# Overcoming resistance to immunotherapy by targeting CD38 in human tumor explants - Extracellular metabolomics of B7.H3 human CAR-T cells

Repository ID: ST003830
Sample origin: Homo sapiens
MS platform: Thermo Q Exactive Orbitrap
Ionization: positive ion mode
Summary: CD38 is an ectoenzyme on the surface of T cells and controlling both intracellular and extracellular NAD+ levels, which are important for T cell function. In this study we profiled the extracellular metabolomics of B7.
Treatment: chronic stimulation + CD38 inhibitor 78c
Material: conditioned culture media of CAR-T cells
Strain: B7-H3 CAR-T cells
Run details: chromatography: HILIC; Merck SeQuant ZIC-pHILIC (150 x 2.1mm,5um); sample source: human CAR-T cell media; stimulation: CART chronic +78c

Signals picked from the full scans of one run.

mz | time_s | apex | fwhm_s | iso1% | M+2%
445.126 | 254 | 7.3e5 | 10 | - | -
147.088 | 254 | 6.1e5 | 12 | - | -
186.160 | 254 | 3.4e5 | 66 | - | -
275.087 | 254 | 3.3e5 | 9 | - | -
187.144 | 254 | 3.2e5 | 20 | - | -
302.071 | 256 | 2.1e6 | 13 | - | -
284.060 | 256 | 1.6e6 | 29 | - | -
386.146 | 256 | 9.3e5 | 10 | - | -
158.118 | 256 | 8.5e5 | 22 | - | -
259.081 | 256 | 7.9e5 | 28 | - | -
203.052 | 256 | 7.8e5 | 12 | - | -
301.074 | 256 | 4.7e5 | 13 | - | -
490.120 | 256 | 4.2e5 | 9 | - | -
484.211 | 256 | 4.1e5 | 18 | - | -
489.124 | 256 | 4.0e5 | 6 | - | -
472.110 | 256 | 3.9e5 | 9 | - | -
200.201 | 256 | 3.5e5 | 25 | - | -
227.103 | 257 | 1.2e6 | 39 | - | -
532.197 | 258 | 1.2e6 | 20 | - | -
368.135 | 258 | 1.2e6 | 12 | - | -
307.026 | 258 | 6.1e5 | 12 | - | -
367.139 | 258 | 4.9e5 | 16 | - | -
407.183 | 260 | 3.9e5 | 14 | - | -
164.055 | 260 | 3.5e5 | 10 | - | -
134.118 | 261 | 1.1e6 | 15 | - | -
440.149 | 261 | 1.0e6 | 39 | - | -
107.060 | 261 | 8.6e5 | 17 | - | -
271.092 | 261 | 6.2e5 | 15 | - | -
146.045 | 261 | 4.3e5 | 13 | - | -
258.074 | 261 | 4.1e5 | 38 | - | -
174.076 | 262 | 3.2e6 | 16 | 11 | -
305.124 | 262 | 1.5e6 | 26 | 21 | -
408.167 | 262 | 6.0e5 | 13 | - | -
254.113 | 262 | 5.7e5 | 21 | - | -
144.079 | 262 | 5.1e5 | 14 | - | -
533.199 | 262 | 4.1e5 | 14 | - | -
124.063 | 262 | 3.6e5 | 17 | - | -
661.235 | 262 | 3.5e5 | 7 | - | -
275.139 | 262 | 3.5e5 | 46 | - | -
221.092 | 262 | 3.3e5 | 18 | - | -
353.298 | 262 | 3.2e5 | 16 | - | -
134.027 | 264 | 2.5e6 | 15 | 5 | -
204.087 | 264 | 2.2e6 | 24 | - | -
250.092 | 264 | 1.8e6 | 18 | 11 | 40
222.087 | 264 | 1.4e6 | 22 | - | -
157.050 | 264 | 1.3e6 | 18 | - | -
353.099 | 264 | 1.2e6 | 12 | - | -
324.092 | 264 | 1.2e6 | 14 | - | -
184.097 | 264 | 9.8e5 | 22 | - | -
187.071 | 264 | 9.1e5 | 10 | - | -
136.062 | 264 | 8.0e5 | 12 | - | -
246.114 | 264 | 7.6e5 | 18 | - | -
312.105 | 264 | 7.5e5 | 13 | - | -
303.071 | 264 | 5.4e5 | 20 | - | -
393.069 | 264 | 5.3e5 | 20 | - | -
206.048 | 264 | 4.5e5 | 13 | - | -
220.107 | 264 | 4.4e5 | 13 | - | -
332.112 | 264 | 4.1e5 | 25 | - | -
220.109 | 264 | 3.7e5 | 8 | - | -
323.095 | 264 | 3.3e5 | 9 | - | -
353.146 | 265 | 7.7e5 | 13 | - | -
481.176 | 265 | 6.8e5 | 14 | - | -
139.039 | 265 | 5.2e5 | 17 | - | -
159.092 | 265 | 4.4e5 | 27 | - | -
91.053 | 265 | 3.7e5 | 28 | - | -
143.076 | 265 | 3.6e5 | 8 | - | -
128.042 | 265 | 3.6e5 | 17 | - | -
727.208 | 266 | 2.4e6 | 16 | 41 | 17
597.205 | 266 | 2.1e6 | 9 | 30 | -
230.113 | 266 | 1.1e6 | 18 | - | -
353.087 | 266 | 6.9e5 | 21 | - | -
267.077 | 266 | 5.4e5 | 43 | - | -
157.061 | 266 | 4.3e5 | 12 | - | -
244.118 | 266 | 3.9e5 | 15 | - | -
353.152 | 266 | 3.8e5 | 15 | - | -
126.055 | 267 | 2.8e6 | 22 | - | -
202.108 | 267 | 2.3e6 | 18 | - | -
353.134 | 267 | 1.3e6 | 17 | - | -
467.196 | 267 | 1.0e6 | 14 | - | -
370.153 | 267 | 1.0e6 | 30 | - | -
152.057 | 267 | 8.9e5 | 13 | - | -
298.103 | 267 | 6.2e5 | 32 | - | -
198.077 | 267 | 6.0e5 | 14 | - | -
176.038 | 267 | 4.6e5 | 16 | - | -
139.042 | 267 | 3.6e5 | 10 | - | -
96.044 | 267 | 3.3e5 | 16 | - | -
550.197 | 268 | 1.1e6 | 14 | 39 | -
261.108 | 268 | 8.4e5 | 22 | - | -
166.050 | 268 | 5.6e5 | 12 | - | -
204.123 | 268 | 3.7e5 | 22 | - | -
359.175 | 268 | 3.5e5 | 7 | - | -
222.122 | 269 | 6.5e5 | 18 | - | -
350.121 | 269 | 6.2e5 | 37 | - | -
148.087 | 269 | 3.7e5 | 9 | - | -
73.076 | 271 | 2.1e6 | 9 | - | -
112.087 | 271 | 2.0e6 | 6 | - | -
101.071 | 271 | 1.7e6 | 7 | - | -
173.092 | 271 | 1.5e6 | 21 | - | -
97.076 | 271 | 1.4e6 | 7 | - | -
140.082 | 271 | 1.4e6 | 7 | - | -
307.111 | 271 | 9.0e5 | 16 | - | -
110.071 | 271 | 7.7e5 | 20 | - | -
96.056 | 271 | 3.6e5 | 24 | - | -
267.109 | 271 | 3.6e5 | 13 | - | -
422.186 | 272 | 2.8e6 | 21 | - | -
139.087 | 272 | 1.5e6 | 11 | - | -
403.183 | 272 | 1.4e6 | 13 | - | -
146.118 | 272 | 1.3e6 | 24 | - | -
183.094 | 272 | 7.8e5 | 10 | - | -
469.194 | 272 | 7.0e5 | 23 | - | -
167.076 | 272 | 4.8e5 | 21 | - | -
169.134 | 273 | 1.8e6 | 35 | - | -
333.177 | 273 | 1.3e6 | 18 | 20 | -
198.097 | 273 | 9.1e5 | 17 | - | -
261.071 | 273 | 6.0e5 | 9 | - | -
139.069 | 273 | 4.4e5 | 13 | - | -
279.131 | 273 | 3.9e5 | 13 | - | -
114.060 | 274 | 2.7e6 | 10 | - | -
114.058 | 274 | 9.4e5 | 7 | - | -
198.095 | 274 | 7.7e5 | 11 | - | -
231.149 | 274 | 4.9e5 | 30 | - | -
488.158 | 274 | 4.5e5 | 14 | - | -
114.077 | 275 | 8.8e5 | 11 | - | -
311.146 | 276 | 3.4e6 | 15 | 18 | -
228.122 | 276 | 1.7e6 | 11 | - | -
326.146 | 276 | 6.2e5 | 15 | - | -
181.080 | 276 | 4.9e5 | 22 | - | -
119.090 | 276 | 3.5e5 | 18 | - | -
136.048 | 277 | 3.1e6 | 17 | 11 | -
129.066 | 277 | 1.5e6 | 13 | - | -
352.198 | 277 | 3.9e5 | 20 | - | -
242.158 | 277 | 3.8e5 | 21 | - | -
423.189 | 279 | 8.1e5 | 23 | - | -
441.198 | 279 | 4.7e5 | 20 | - | -
114.073 | 280 | 3.3e6 | 10 | - | -
73.076 | 280 | 7.4e5 | 7 | - | -
155.093 | 280 | 7.0e5 | 13 | - | -
118.082 | 280 | 5.2e5 | 11 | - | -
152.022 | 280 | 4.3e5 | 15 | - | -
241.155 | 281 | 2.7e6 | 24 | - | -
114.033 | 281 | 2.7e6 | 7 | - | -
469.176 | 281 | 3.4e5 | 21 | - | -
339.141 | 282 | 2.5e6 | 10 | 14 | -
86.071 | 282 | 2.4e6 | 15 | - | -
226.082 | 282 | 2.1e6 | 18 | - | -
212.103 | 282 | 1.6e6 | 26 | - | -
199.085 | 282 | 1.4e6 | 39 | 16 | -
118.088 | 282 | 1.4e6 | 16 | - | -
128.034 | 282 | 6.1e5 | 21 | - | -
86.060 | 283 | 2.3e6 | 6 | - | -
402.114 | 283 | 2.3e6 | 16 | 21 | -
278.087 | 283 | 1.7e6 | 18 | - | -
114.052 | 283 | 9.3e5 | 17 | - | -
311.037 | 283 | 6.5e5 | 29 | - | -
508.186 | 283 | 3.9e5 | 8 | - | -
325.154 | 284 | 1.3e6 | 23 | - | -
149.064 | 285 | 4.2e5 | 10 | - | -
290.059 | 287 | 2.1e6 | 25 | 19 | -
91.054 | 287 | 1.2e6 | 13 | - | -
170.092 | 287 | 7.8e5 | 17 | - | -
198.097 | 287 | 7.8e5 | 9 | - | -
353.294 | 287 | 4.1e5 | 36 | - | -
166.050 | 287 | 3.5e5 | 7 | - | -
311.132 | 288 | 1.7e6 | 47 | - | -
237.087 | 288 | 5.9e5 | 14 | - | -
322.176 | 288 | 5.4e5 | 34 | - | -
174.058 | 289 | 1.6e6 | 24 | - | -
88.076 | 289 | 1.0e6 | 13 | - | -
230.158 | 289 | 8.2e5 | 20 | - | -
139.070 | 289 | 5.5e5 | 14 | - | -
120.045 | 290 | 1.4e6 | 16 | - | -
597.205 | 290 | 1.3e6 | 18 | - | -
198.079 | 290 | 1.0e6 | 41 | - | -
464.161 | 290 | 6.5e5 | 7 | - | -
174.113 | 290 | 6.2e5 | 21 | - | -
88.278 | 290 | 5.6e5 | 28 | - | -
177.102 | 290 | 5.5e5 | 26 | - | -
233.096 | 290 | 4.3e5 | 18 | - | -
490.175 | 290 | 3.9e5 | 7 | - | -
293.113 | 290 | 3.4e5 | 13 | - | -
91.054 | 291 | 2.1e6 | 11 | - | -
298.114 | 291 | 1.7e6 | 17 | - | -
77.038 | 291 | 1.5e6 | 7 | - | -
706.228 | 291 | 9.4e5 | 20 | - | -
290.087 | 291 | 5.7e5 | 67 | - | -
727.208 | 292 | 2.8e6 | 21 | 45 | -
331.108 | 292 | 2.6e6 | 33 | - | -
210.050 | 292 | 1.4e6 | 20 | - | -
212.103 | 292 | 1.0e6 | 31 | - | -
102.046 | 292 | 9.2e5 | 17 | - | -
377.105 | 292 | 4.8e5 | 14 | - | -
251.096 | 292 | 4.7e5 | 10 | - | -
83.060 | 293 | 3.2e6 | 5 | - | -
121.078 | 293 | 2.9e6 | 11 | 10 | -
411.178 | 293 | 1.2e6 | 16 | - | -
263.121 | 293 | 1.1e6 | 11 | - | -
119.073 | 293 | 1.1e6 | 17 | - | -
200.092 | 293 | 1.1e6 | 40 | - | -
247.091 | 293 | 1.1e6 | 22 | - | -
161.046 | 293 | 9.5e5 | 11 | - | -
